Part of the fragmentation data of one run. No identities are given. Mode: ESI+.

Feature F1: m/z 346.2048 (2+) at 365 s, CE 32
81.070: 12 | 84.081: 91 | 95.085: 10 | 110.072: 43 | 119.086: 10 | 156.077: 100 | 182.093: 10 | 195.085: 13 | 213.098: 59 | 298.660: 12 | 310.677: 13 | 319.188: 12 | 319.681: 82 | 320.183: 27 | 324.167: 42 | 328.194: 64 | 328.689: 63 | 329.187: 12 | 337.200: 66 | 337.701: 21 | 341.193: 42 | 527.284: 10

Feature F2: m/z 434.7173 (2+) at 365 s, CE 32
70.065: 100 | 72.081: 5 | 84.044: 5 | 84.081: 14 | 86.097: 12 | 87.056: 9 | 88.039: 8 | 110.072: 37 | 113.072: 15 | 129.103: 8 | 136.076: 7 | 141.067: 8 | 201.125: 8 | 229.155: 28 | 423.551: 9 | 426.205: 6 | 429.555: 13 | 477.729: 5 | 580.209: 5 | 623.253: 8 | 640.278: 15 | 641.264: 6

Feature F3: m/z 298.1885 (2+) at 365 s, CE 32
84.081: 5 | 223.622: 10 | 232.629: 5 | 279.668: 56 | 280.170: 19 | 280.672: 4 | 281.051: 5 | 282.053: 6 | 284.031: 4 | 288.673: 100 | 289.176: 40 | 289.677: 8 | 300.063: 25 | 301.062: 5

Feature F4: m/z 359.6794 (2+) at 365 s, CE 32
60.045: 11 | 84.044: 5 | 86.096: 5 | 87.056: 11 | 101.071: 10 | 110.071: 27 | 120.081: 48 | 144.081: 7 | 156.077: 46 | 162.091: 15 | 173.128: 10 | 207.113: 100 | 208.117: 8 | 221.102: 6 | 235.108: 11 | 248.113: 7 | 249.098: 11 | 266.123: 7 | 267.109: 14 | 284.132: 6 | 350.672: 6 | 484.253: 21

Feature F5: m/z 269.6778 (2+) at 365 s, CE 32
55.054: 12 | 84.081: 20 | 110.071: 24 | 120.081: 13 | 156.077: 88 | 165.115: 15 | 193.624: 22 | 195.625: 11 | 202.629: 17 | 216.628: 52 | 217.130: 11 | 219.659: 10 | 228.664: 27 | 230.644: 9 | 242.660: 18 | 251.154: 21 | 251.667: 100 | 252.170: 26 | 260.168: 27 | 260.672: 95 | 261.175: 20 | 448.284: 17

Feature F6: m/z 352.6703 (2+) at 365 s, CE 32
86.096: 12 | 87.055: 9 | 88.040: 4 | 110.072: 63 | 156.077: 78 | 158.092: 4 | 178.060: 7 | 186.087: 4 | 201.124: 34 | 229.117: 11 | 269.162: 9 | 295.156: 7 | 334.151: 6 | 339.165: 5 | 343.162: 16 | 344.159: 4 | 352.671: 100 | 408.187: 4 | 414.201: 16 | 521.270: 9 | 549.260: 6 | 682.355: 10

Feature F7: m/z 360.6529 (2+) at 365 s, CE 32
60.045: 13 | 86.097: 13 | 87.055: 11 | 101.071: 14 | 110.072: 87 | 120.081: 48 | 121.084: 18 | 156.077: 62 | 157.080: 12 | 162.092: 16 | 173.130: 12 | 207.113: 95 | 208.116: 45 | 223.593: 9 | 246.597: 16 | 267.109: 14 | 280.137: 16 | 303.140: 57 | 303.641: 15 | 360.652: 100 | 484.249: 10 | 485.257: 17

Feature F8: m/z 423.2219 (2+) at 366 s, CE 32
70.065: 6 | 72.081: 45 | 88.039: 5 | 110.072: 9 | 127.088: 8 | 141.103: 5 | 142.086: 11 | 169.097: 8 | 175.121: 4 | 186.126: 9 | 187.108: 100 | 201.124: 25 | 215.102: 26 | 229.119: 12 | 239.150: 5 | 274.187: 8 | 287.136: 6 | 316.175: 5 | 403.230: 29 | 532.272: 23 | 631.342: 34 | 632.346: 8

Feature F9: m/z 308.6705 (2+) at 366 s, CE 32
69.070: 7 | 110.071: 38 | 156.077: 9 | 176.082: 4 | 185.097: 6 | 221.104: 10 | 222.088: 5 | 243.621: 5 | 249.099: 6 | 262.107: 5 | 267.109: 5 | 267.658: 17 | 268.157: 5 | 276.662: 20 | 277.164: 9 | 290.660: 39 | 291.161: 15 | 299.666: 100 | 300.167: 31 | 314.211: 5

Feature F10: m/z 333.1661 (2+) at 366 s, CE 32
86.097: 40 | 88.039: 24 | 110.071: 71 | 115.050: 11 | 138.093: 5 | 141.102: 11 | 155.118: 16 | 156.077: 100 | 156.100: 6 | 157.080: 6 | 183.113: 35 | 201.124: 52 | 269.160: 6 | 280.131: 5 | 280.646: 5 | 289.157: 11 | 289.655: 7 | 315.644: 4 | 324.654: 5 | 340.199: 7 | 437.215: 33 | 438.219: 6

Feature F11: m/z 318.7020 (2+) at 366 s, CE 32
60.081: 16 | 84.081: 16 | 85.029: 93 | 110.072: 18 | 130.065: 100 | 144.102: 8 | 156.076: 5 | 176.071: 46 | 260.092: 30 | 266.162: 4 | 284.172: 6 | 291.683: 6 | 299.201: 4 | 300.691: 9 | 309.697: 8 | 310.198: 5 | 318.702: 35

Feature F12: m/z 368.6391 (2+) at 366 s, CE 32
82.052: 11 | 84.081: 9 | 86.097: 49 | 88.039: 19 | 109.064: 10 | 110.071: 100 | 156.077: 52 | 159.091: 9 | 201.124: 38 | 229.116: 9 | 231.580: 25 | 245.579: 11 | 254.583: 47 | 281.589: 10 | 293.608: 14 | 311.127: 34 | 324.612: 13 | 359.634: 24 | 360.133: 13 | 368.636: 76 | 397.079: 12 | 430.115: 9

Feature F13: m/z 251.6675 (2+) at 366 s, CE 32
84.081: 15 | 86.096: 9 | 110.071: 11 | 119.072: 6 | 146.097: 39 | 165.115: 7 | 188.969: 17 | 191.149: 12 | 191.650: 6 | 192.101: 29 | 193.626: 9 | 202.629: 7 | 206.118: 100 | 206.980: 25 | 216.628: 18 | 218.982: 12 | 219.659: 16 | 228.665: 12 | 236.991: 19 | 242.662: 17 | 251.667: 27 | 448.280: 8

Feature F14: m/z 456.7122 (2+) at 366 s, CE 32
70.065: 100 | 72.081: 14 | 84.045: 32 | 84.081: 24 | 86.096: 42 | 110.072: 57 | 120.081: 52 | 126.055: 55 | 129.102: 55 | 130.049: 11 | 131.081: 17 | 156.077: 63 | 157.081: 30 | 158.085: 17 | 186.123: 13 | 229.156: 32 | 253.117: 43 | 438.192: 17 | 441.900: 48 | 442.236: 36 | 442.574: 12 | 640.282: 24

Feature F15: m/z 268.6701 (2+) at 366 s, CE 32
84.081: 11 | 86.096: 7 | 110.071: 22 | 112.113: 4 | 120.081: 8 | 121.084: 6 | 136.062: 9 | 156.077: 100 | 172.096: 5 | 223.157: 4 | 250.657: 16 | 251.153: 21 | 259.665: 28 | 260.164: 8

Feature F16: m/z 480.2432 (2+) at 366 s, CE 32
70.065: 5 | 72.081: 42 | 88.040: 5 | 127.087: 10 | 142.086: 11 | 169.098: 8 | 186.124: 15 | 187.108: 100 | 214.118: 5 | 215.103: 36 | 239.150: 8 | 373.687: 7 | 416.177: 5 | 433.204: 5 | 532.273: 38 | 647.301: 27 | 746.369: 32

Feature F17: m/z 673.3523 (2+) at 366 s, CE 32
129.102: 49 | 130.050: 8 | 131.082: 21 | 147.077: 10 | 186.124: 14 | 214.119: 6 | 217.081: 5 | 234.108: 12 | 242.113: 17 | 343.161: 4 | 419.226: 5 | 490.262: 7 | 636.349: 5 | 642.356: 5 | 651.357: 100 | 651.858: 51 | 673.352: 27

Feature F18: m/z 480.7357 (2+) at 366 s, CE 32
70.065: 4 | 72.081: 39 | 88.039: 4 | 127.087: 9 | 142.086: 11 | 169.097: 8 | 186.124: 10 | 187.108: 100 | 188.111: 6 | 215.103: 38 | 239.150: 7 | 373.687: 6 | 416.176: 5 | 433.205: 5 | 532.273: 36 | 533.274: 6 | 647.300: 24 | 648.304: 5 | 746.368: 28 | 747.371: 8

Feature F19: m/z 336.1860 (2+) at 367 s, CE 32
107.049: 9 | 110.071: 14 | 119.049: 12 | 123.044: 22 | 147.044: 14 | 165.055: 17 | 222.149: 4 | 272.169: 4 | 281.175: 19 | 281.674: 8 | 290.180: 19 | 290.680: 6 | 304.178: 23 | 304.676: 10 | 313.183: 63 | 313.685: 21 | 327.181: 16 | 327.682: 6 | 334.237: 8 | 336.186: 100 | 352.248: 12 | 461.315: 4

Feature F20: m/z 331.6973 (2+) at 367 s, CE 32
60.056: 6 | 70.065: 13 | 110.071: 14 | 112.087: 10 | 133.590: 4 | 136.076: 21 | 137.079: 16 | 138.082: 8 | 156.077: 12 | 156.593: 9 | 157.108: 7 | 158.091: 4 | 175.119: 29 | 304.680: 5 | 312.178: 29 | 313.184: 4 | 313.686: 56 | 314.189: 20 | 315.195: 6 | 322.692: 100 | 323.193: 29 | 331.697: 43

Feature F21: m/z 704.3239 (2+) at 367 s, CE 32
101.071: 4 | 110.071: 68 | 126.055: 6 | 132.102: 4 | 138.056: 4 | 144.065: 5 | 164.118: 13 | 175.119: 5 | 186.076: 6 | 201.124: 8 | 204.087: 4 | 209.140: 31 | 237.135: 17 | 253.092: 5 | 334.150: 4 | 352.161: 4 | 462.245: 9 | 567.271: 6 | 704.327: 100 | 714.330: 9 | 802.417: 5 | 1171.515: 9

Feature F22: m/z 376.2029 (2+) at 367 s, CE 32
60.045: 11 | 84.045: 12 | 84.081: 15 | 86.096: 7 | 87.055: 8 | 101.071: 13 | 102.054: 8 | 120.081: 44 | 129.103: 18 | 130.086: 12 | 147.113: 19 | 162.091: 14 | 196.147: 12 | 207.113: 100 | 214.154: 7 | 235.108: 10 | 258.143: 12 | 276.150: 10 | 389.238: 7 | 499.286: 7 | 500.273: 16 | 517.300: 20

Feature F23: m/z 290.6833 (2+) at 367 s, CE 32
56.050: 4 | 74.060: 15 | 84.044: 5 | 84.081: 6 | 85.028: 21 | 86.060: 11 | 88.039: 12 | 102.055: 12 | 120.065: 28 | 130.050: 7 | 132.066: 100 | 218.869: 11 | 227.159: 8 | 236.164: 18 | 245.149: 14 | 262.990: 7 | 272.674: 8 | 281.677: 4 | 332.226: 6 | 415.296: 23 | 416.298: 7 | 433.307: 9

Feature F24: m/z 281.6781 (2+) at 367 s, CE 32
56.050: 8 | 74.060: 24 | 84.081: 8 | 102.055: 17 | 110.072: 11 | 120.066: 45 | 130.050: 12 | 136.077: 9 | 156.077: 10 | 213.096: 15 | 227.157: 12 | 236.164: 22 | 236.665: 7 | 264.149: 12 | 265.021: 7 | 272.672: 9 | 299.061: 100 | 300.062: 23 | 315.200: 7 | 332.221: 11 | 415.296: 54 | 416.297: 10

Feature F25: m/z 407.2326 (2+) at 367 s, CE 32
62.728: 14 | 64.909: 17 | 70.065: 91 | 72.081: 34 | 76.798: 15 | 84.044: 46 | 84.081: 27 | 86.096: 46 | 87.055: 44 | 88.040: 29 | 110.071: 100 | 112.087: 17 | 116.070: 19 | 129.102: 20 | 132.077: 38 | 203.102: 60 | 209.139: 18 | 243.109: 25 | 390.210: 22 | 395.843: 18 | 571.355: 37

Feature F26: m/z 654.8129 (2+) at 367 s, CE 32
101.071: 14 | 102.055: 6 | 109.150: 5 | 110.072: 100 | 126.056: 5 | 129.103: 36 | 130.050: 9 | 136.077: 9 | 156.076: 8 | 185.166: 16 | 201.123: 9 | 203.105: 6 | 225.099: 5 | 297.161: 5 | 580.338: 6 | 597.298: 5 | 611.287: 7 | 639.321: 6 | 640.874: 6 | 645.804: 7 | 646.312: 9 | 648.331: 14

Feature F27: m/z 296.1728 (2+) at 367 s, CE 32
84.044: 26 | 84.081: 14 | 87.055: 7 | 130.050: 47 | 148.061: 6 | 216.638: 4 | 225.642: 15 | 234.647: 11 | 248.645: 5 | 265.019: 8 | 272.675: 6 | 281.051: 22 | 283.028: 23 | 286.668: 6 | 287.168: 5 | 296.177: 11 | 299.061: 100 | 332.221: 7 | 415.297: 22 | 416.296: 9 | 417.307: 7 | 477.293: 8

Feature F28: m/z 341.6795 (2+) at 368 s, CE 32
82.038: 5 | 86.096: 37 | 88.040: 10 | 110.071: 38 | 141.103: 11 | 156.077: 82 | 156.103: 11 | 158.093: 5 | 183.114: 9 | 186.088: 9 | 201.123: 100 | 229.119: 8 | 269.165: 7 | 454.243: 19 | 466.327: 5

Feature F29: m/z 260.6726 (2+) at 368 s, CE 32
58.065: 28 | 79.053: 21 | 84.081: 62 | 85.029: 100 | 112.112: 22 | 129.103: 60 | 136.077: 20 | 168.927: 24 | 171.102: 40 | 183.914: 34 | 184.560: 27 | 185.928: 24 | 192.056: 26 | 201.112: 36 | 203.939: 26 | 213.957: 29 | 219.013: 26 | 226.120: 24 | 227.938: 31 | 231.971: 24 | 251.160: 47 | 251.703: 65

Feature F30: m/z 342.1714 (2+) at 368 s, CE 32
86.097: 41 | 87.055: 4 | 88.039: 11 | 110.072: 38 | 141.102: 10 | 156.077: 88 | 156.102: 8 | 157.080: 6 | 158.092: 8 | 183.114: 10 | 186.088: 8 | 201.124: 100 | 202.125: 9 | 229.118: 8 | 269.162: 10 | 299.172: 5 | 340.196: 5 | 437.215: 6 | 454.242: 19 | 455.239: 5

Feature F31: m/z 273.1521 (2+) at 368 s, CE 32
69.070: 5 | 110.072: 22 | 156.077: 10 | 164.076: 7 | 167.091: 6 | 176.095: 7 | 183.103: 5 | 185.100: 5 | 199.097: 16 | 206.105: 11 | 208.102: 5 | 213.108: 5 | 232.139: 27 | 232.641: 5 | 241.144: 20 | 241.647: 5 | 246.137: 8 | 255.142: 100 | 255.643: 25 | 264.147: 76 | 264.648: 24 | 273.152: 20

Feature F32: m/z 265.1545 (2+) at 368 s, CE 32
76.039: 16 | 110.072: 18 | 116.071: 100 | 117.074: 90 | 118.075: 86 | 120.081: 100 | 121.084: 77 | 122.088: 40 | 151.086: 15 | 195.630: 12 | 199.600: 15 | 204.637: 28 | 207.112: 14 | 218.634: 21 | 233.147: 48 | 233.649: 14 | 242.152: 29 | 247.145: 16 | 255.643: 50 | 256.148: 39 | 426.276: 30 | 454.269: 20

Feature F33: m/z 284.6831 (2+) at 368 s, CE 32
55.055: 4 | 84.081: 32 | 138.053: 17 | 188.068: 100 | 219.634: 5 | 235.158: 4 | 243.670: 6 | 257.668: 4 | 266.673: 48 | 267.174: 17 | 275.678: 99 | 276.180: 30 | 284.681: 9 | 403.265: 8

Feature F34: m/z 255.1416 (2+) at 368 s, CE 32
69.070: 8 | 76.039: 28 | 82.053: 11 | 95.060: 8 | 110.072: 30 | 159.584: 27 | 164.077: 10 | 178.073: 12 | 190.091: 9 | 194.624: 11 | 199.097: 43 | 199.599: 8 | 203.627: 8 | 206.105: 31 | 211.097: 10 | 213.106: 13 | 220.103: 10 | 232.139: 13 | 246.136: 23 | 255.142: 100 | 406.245: 8 | 434.244: 12

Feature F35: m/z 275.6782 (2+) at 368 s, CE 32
55.054: 6 | 60.044: 6 | 84.081: 42 | 90.055: 10 | 106.050: 5 | 136.076: 5 | 187.095: 4 | 208.630: 6 | 210.629: 5 | 217.639: 4 | 219.633: 5 | 234.148: 5 | 234.665: 6 | 243.151: 4 | 243.670: 15 | 257.667: 8 | 266.672: 59 | 267.173: 18 | 275.678: 100 | 403.259: 10 | 415.291: 7 | 421.265: 6

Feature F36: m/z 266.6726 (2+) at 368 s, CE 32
84.081: 30 | 90.055: 41 | 116.071: 38 | 117.074: 43 | 118.075: 66 | 119.078: 25 | 120.081: 100 | 121.084: 72 | 122.087: 25 | 205.639: 13 | 219.638: 11 | 234.150: 25 | 234.663: 9 | 243.155: 21 | 243.670: 16 | 248.150: 10 | 257.155: 22 | 257.671: 11 | 266.671: 38 | 415.297: 45 | 416.302: 13 | 428.283: 15

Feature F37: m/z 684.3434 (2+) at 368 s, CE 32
101.071: 6 | 105.066: 4 | 110.072: 16 | 129.103: 15 | 130.050: 5 | 131.082: 11 | 147.077: 5 | 216.099: 4 | 242.112: 7 | 645.958: 4 | 647.339: 7 | 662.348: 100 | 662.850: 53 | 677.666: 9 | 677.956: 6 | 684.339: 46 | 724.395: 4 | 1082.575: 5

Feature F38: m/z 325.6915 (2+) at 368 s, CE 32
76.039: 16 | 84.081: 12 | 87.055: 35 | 88.039: 11 | 98.023: 13 | 110.071: 22 | 136.077: 6 | 231.642: 6 | 246.647: 10 | 255.652: 14 | 265.105: 25 | 265.162: 8 | 265.668: 7 | 266.108: 100 | 266.169: 8 | 267.110: 14 | 299.657: 17 | 309.696: 27 | 310.198: 9 | 415.293: 9 | 433.304: 14 | 536.329: 12

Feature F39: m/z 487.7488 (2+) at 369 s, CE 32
72.081: 6 | 84.044: 6 | 86.096: 100 | 88.039: 5 | 106.050: 16 | 110.072: 8 | 120.081: 7 | 186.124: 10 | 201.123: 7 | 219.134: 11 | 254.124: 7 | 271.151: 5 | 322.143: 5 | 364.689: 8 | 378.686: 6 | 444.286: 14 | 478.745: 5 | 571.294: 5 | 643.280: 39 | 644.281: 9 | 756.364: 32 | 757.369: 9

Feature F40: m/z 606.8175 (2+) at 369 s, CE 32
84.044: 21 | 84.081: 29 | 86.097: 18 | 87.056: 7 | 88.040: 8 | 101.071: 11 | 110.072: 35 | 120.081: 12 | 129.102: 36 | 130.050: 7 | 133.060: 9 | 136.076: 19 | 209.091: 12 | 462.295: 10 | 540.790: 10 | 547.316: 8 | 589.303: 8 | 597.810: 29 | 598.307: 27 | 598.807: 12 | 606.825: 100 | 608.350: 15

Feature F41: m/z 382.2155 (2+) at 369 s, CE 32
69.070: 1 | 84.045: 4 | 84.081: 4 | 102.055: 4 | 110.071: 7 | 125.097: 1 | 129.102: 2 | 130.050: 3 | 131.085: 7 | 133.101: 2 | 148.061: 2 | 206.119: 4 | 252.123: 3 | 315.197: 2 | 318.203: 2 | 346.201: 1 | 364.211: 8 | 373.207: 2 | 382.221: 100 | 413.215: 1 | 442.269: 1 | 460.279: 1

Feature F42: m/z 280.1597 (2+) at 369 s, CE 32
60.045: 52 | 88.039: 9 | 106.050: 13 | 110.071: 8 | 199.115: 8 | 204.636: 8 | 208.120: 10 | 213.113: 9 | 215.111: 17 | 222.118: 34 | 222.619: 7 | 236.116: 17 | 248.153: 13 | 257.157: 9 | 262.149: 15 | 271.155: 100 | 271.656: 29 | 280.159: 18 | 356.196: 7 | 408.265: 14 | 426.275: 27 | 454.272: 10

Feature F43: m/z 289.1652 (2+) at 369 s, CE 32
60.045: 37 | 88.040: 18 | 106.050: 9 | 116.035: 7 | 134.045: 24 | 204.635: 6 | 208.121: 6 | 213.112: 8 | 215.109: 15 | 222.119: 25 | 236.116: 14 | 247.654: 10 | 248.154: 12 | 257.156: 11 | 271.155: 100 | 271.657: 31 | 280.160: 32 | 280.661: 11 | 408.262: 9 | 415.296: 18 | 426.275: 21 | 454.271: 7

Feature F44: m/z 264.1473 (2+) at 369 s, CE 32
70.065: 9 | 110.072: 11 | 116.071: 100 | 117.074: 57 | 120.081: 59 | 121.084: 67 | 156.077: 5 | 199.097: 5 | 232.139: 13 | 241.145: 12 | 255.142: 41 | 255.644: 13 | 256.147: 4 | 264.144: 81

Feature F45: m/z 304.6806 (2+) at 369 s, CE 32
60.081: 16 | 81.070: 58 | 82.073: 28 | 83.076: 8 | 84.044: 36 | 84.081: 5 | 85.029: 14 | 87.033: 5 | 99.081: 100 | 100.084: 55 | 101.086: 31 | 102.055: 6 | 130.050: 70 | 148.062: 9 | 244.125: 6 | 245.128: 25 | 272.672: 6 | 415.297: 22 | 416.296: 6 | 417.311: 11 | 433.302: 9 | 435.322: 6

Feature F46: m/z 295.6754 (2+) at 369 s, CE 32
84.045: 48 | 84.081: 7 | 85.029: 5 | 102.055: 12 | 130.050: 100 | 148.061: 18 | 232.152: 6 | 254.665: 4 | 272.673: 9 | 278.159: 4 | 286.668: 5 | 332.221: 11 | 397.286: 6 | 398.270: 6 | 415.296: 59 | 416.298: 13 | 417.312: 13

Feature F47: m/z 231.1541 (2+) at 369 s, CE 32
55.055: 14 | 69.070: 10 | 84.081: 38 | 86.097: 10 | 113.096: 10 | 144.110: 26 | 151.118: 11 | 156.109: 7 | 165.115: 12 | 166.105: 24 | 173.113: 26 | 187.109: 10 | 191.149: 12 | 200.154: 69 | 200.656: 17 | 204.139: 7 | 213.144: 23 | 222.149: 100 | 222.651: 26 | 231.157: 13 | 382.274: 10 | 426.262: 8

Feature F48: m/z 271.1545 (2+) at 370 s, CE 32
60.045: 75 | 88.039: 15 | 106.050: 19 | 110.071: 10 | 195.631: 24 | 199.115: 10 | 204.638: 20 | 208.120: 15 | 215.110: 19 | 222.118: 41 | 234.154: 12 | 236.114: 21 | 239.147: 14 | 248.153: 16 | 257.156: 11 | 262.150: 40 | 271.155: 100 | 356.199: 9 | 408.267: 31 | 426.274: 36 | 436.260: 9 | 454.268: 12

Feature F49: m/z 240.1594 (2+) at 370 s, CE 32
55.054: 6 | 69.070: 6 | 84.081: 19 | 86.097: 5 | 113.096: 8 | 144.110: 17 | 151.119: 6 | 156.110: 4 | 165.116: 10 | 166.104: 14 | 173.113: 12 | 187.109: 7 | 200.154: 55 | 200.656: 16 | 209.159: 9 | 213.145: 5 | 222.149: 100 | 222.650: 27 | 231.154: 28 | 231.656: 7 | 345.254: 5 | 382.277: 6

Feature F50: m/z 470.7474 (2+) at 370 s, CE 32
70.065: 31 | 84.044: 26 | 84.081: 46 | 86.097: 20 | 101.071: 8 | 102.055: 7 | 106.050: 16 | 110.071: 100 | 111.075: 7 | 120.081: 50 | 129.102: 51 | 136.075: 13 | 145.061: 13 | 163.071: 9 | 201.124: 7 | 209.140: 13 | 390.228: 15 | 418.229: 7 | 461.742: 13 | 462.246: 13 | 470.749: 93 | 535.300: 11

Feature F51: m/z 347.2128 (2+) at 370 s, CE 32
58.781: 4 | 84.081: 100 | 85.084: 4 | 110.072: 11 | 129.103: 8 | 156.078: 14 | 195.089: 6 | 213.100: 5 | 301.086: 4 | 315.700: 5 | 319.097: 5 | 329.202: 8 | 329.698: 9 | 338.207: 26 | 338.701: 30 | 339.203: 6 | 347.215: 50 | 529.305: 8 | 547.312: 17 | 548.318: 6 | 566.121: 4

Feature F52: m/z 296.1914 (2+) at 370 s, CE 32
84.044: 43 | 84.081: 8 | 85.029: 6 | 102.055: 10 | 130.050: 100 | 131.053: 5 | 148.061: 18 | 272.673: 7 | 281.050: 6 | 283.031: 5 | 299.062: 27 | 332.223: 11 | 397.290: 4 | 398.270: 4 | 415.296: 54 | 416.299: 16 | 417.311: 13 | 460.317: 4

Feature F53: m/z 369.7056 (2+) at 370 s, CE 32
70.065: 19 | 84.044: 48 | 84.081: 11 | 86.096: 21 | 101.071: 14 | 102.055: 11 | 112.087: 15 | 112.113: 22 | 130.050: 55 | 147.077: 33 | 161.133: 11 | 175.118: 11 | 209.129: 16 | 227.139: 79 | 241.082: 13 | 255.135: 22 | 360.701: 81 | 361.203: 32 | 369.705: 100 | 435.320: 15 | 564.352: 11 | 592.363: 22

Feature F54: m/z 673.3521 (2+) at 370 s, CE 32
110.072: 6 | 129.102: 37 | 130.050: 6 | 131.082: 14 | 147.077: 7 | 186.124: 9 | 214.119: 4 | 234.108: 10 | 242.113: 14 | 490.263: 6 | 636.354: 6 | 642.354: 5 | 651.357: 100 | 651.858: 51 | 673.351: 38

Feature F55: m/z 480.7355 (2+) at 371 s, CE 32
70.065: 8 | 72.081: 21 | 84.081: 100 | 85.085: 21 | 86.097: 13 | 101.108: 15 | 110.072: 12 | 120.082: 6 | 129.102: 12 | 186.124: 24 | 187.106: 11 | 193.170: 11 | 194.173: 10 | 214.119: 8 | 333.226: 7 | 350.231: 7 | 351.236: 22 | 436.325: 48 | 462.306: 18 | 463.303: 7 | 532.273: 12 | 746.368: 10

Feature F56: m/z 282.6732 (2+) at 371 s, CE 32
70.065: 6 | 112.087: 4 | 161.598: 10 | 175.119: 4 | 217.624: 11 | 224.632: 4 | 264.663: 32 | 265.164: 9 | 273.668: 100 | 274.169: 30 | 282.673: 34

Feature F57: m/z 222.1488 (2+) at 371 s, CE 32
55.055: 13 | 69.070: 9 | 84.081: 39 | 86.097: 11 | 131.084: 9 | 144.110: 22 | 151.119: 11 | 160.104: 10 | 165.115: 12 | 166.104: 20 | 171.115: 8 | 173.113: 30 | 187.110: 11 | 191.149: 8 | 200.154: 40 | 204.138: 9 | 213.144: 45 | 213.646: 12 | 222.150: 81 | 225.043: 100 | 227.021: 10 | 426.259: 8

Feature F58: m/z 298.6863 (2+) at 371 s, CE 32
224.632: 8 | 231.639: 6 | 233.637: 6 | 257.673: 6 | 266.678: 11 | 280.675: 53 | 281.053: 8 | 281.177: 15 | 289.681: 100 | 290.183: 31 | 298.687: 7 | 301.059: 10

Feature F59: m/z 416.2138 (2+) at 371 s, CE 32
70.065: 4 | 72.081: 38 | 127.086: 10 | 142.085: 10 | 169.097: 8 | 175.120: 4 | 186.125: 5 | 187.108: 100 | 188.112: 5 | 215.103: 26 | 239.151: 5 | 274.187: 13 | 287.129: 5 | 359.181: 4 | 403.230: 41 | 404.237: 6 | 518.260: 15 | 617.325: 25 | 618.335: 6

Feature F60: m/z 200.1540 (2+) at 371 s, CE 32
55.055: 14 | 69.070: 11 | 84.081: 17 | 86.096: 15 | 93.070: 12 | 138.109: 16 | 144.081: 15 | 144.109: 11 | 149.121: 10 | 151.118: 21 | 159.013: 9 | 165.114: 10 | 170.126: 8 | 173.048: 13 | 177.151: 12 | 191.149: 100 | 191.650: 24 | 200.153: 68 | 202.159: 12 | 345.252: 8 | 364.262: 17 | 382.275: 22

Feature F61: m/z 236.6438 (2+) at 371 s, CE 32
59.265: 4 | 59.273: 5 | 73.047: 10 | 91.056: 5 | 107.052: 8 | 114.578: 5 | 142.610: 4 | 156.608: 6 | 195.632: 11 | 196.638: 11 | 204.635: 6 | 205.643: 5 | 207.026: 9 | 207.072: 19 | 222.975: 6 | 223.064: 100 | 225.081: 5 | 255.089: 5

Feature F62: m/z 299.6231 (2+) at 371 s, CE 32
84.044: 8 | 84.081: 10 | 86.096: 18 | 225.132: 7 | 226.003: 6 | 246.609: 10 | 247.101: 10 | 255.615: 84 | 256.116: 20 | 258.176: 6 | 267.181: 7 | 274.669: 6 | 277.610: 22 | 281.053: 29 | 281.177: 51 | 281.680: 9 | 282.053: 8 | 283.039: 14 | 285.025: 9 | 290.183: 100 | 290.683: 20 | 302.061: 9

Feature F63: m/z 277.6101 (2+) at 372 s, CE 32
56.050: 8 | 84.045: 20 | 84.081: 20 | 86.097: 34 | 136.076: 6 | 190.071: 5 | 199.075: 7 | 216.103: 5 | 218.869: 6 | 223.039: 5 | 224.615: 7 | 226.003: 10 | 227.106: 6 | 244.014: 5 | 246.609: 20 | 247.104: 15 | 255.616: 100 | 256.117: 22 | 264.619: 5 | 268.059: 5 | 277.611: 7 | 296.093: 6

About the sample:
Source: Homo sapiens
Acquired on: Thermo Q Exactive HF-X Orbitrap
Preparation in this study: Seminal plasma (50 µL) extracted with methanol containing tryptophan-d5, dried, reconstituted in water-methanol; reversed-phase UPLC HSS T3 C18, Q Exactive HF-X Orbitrap.
Sample: clinical group: low semen quality; birth outcome: Not-live birth; material: seminal plasma; chromatography: Reversed phase; Acquity UPLC HSS T3 C18 (100 x 2.1mm, 1.8um)
Project: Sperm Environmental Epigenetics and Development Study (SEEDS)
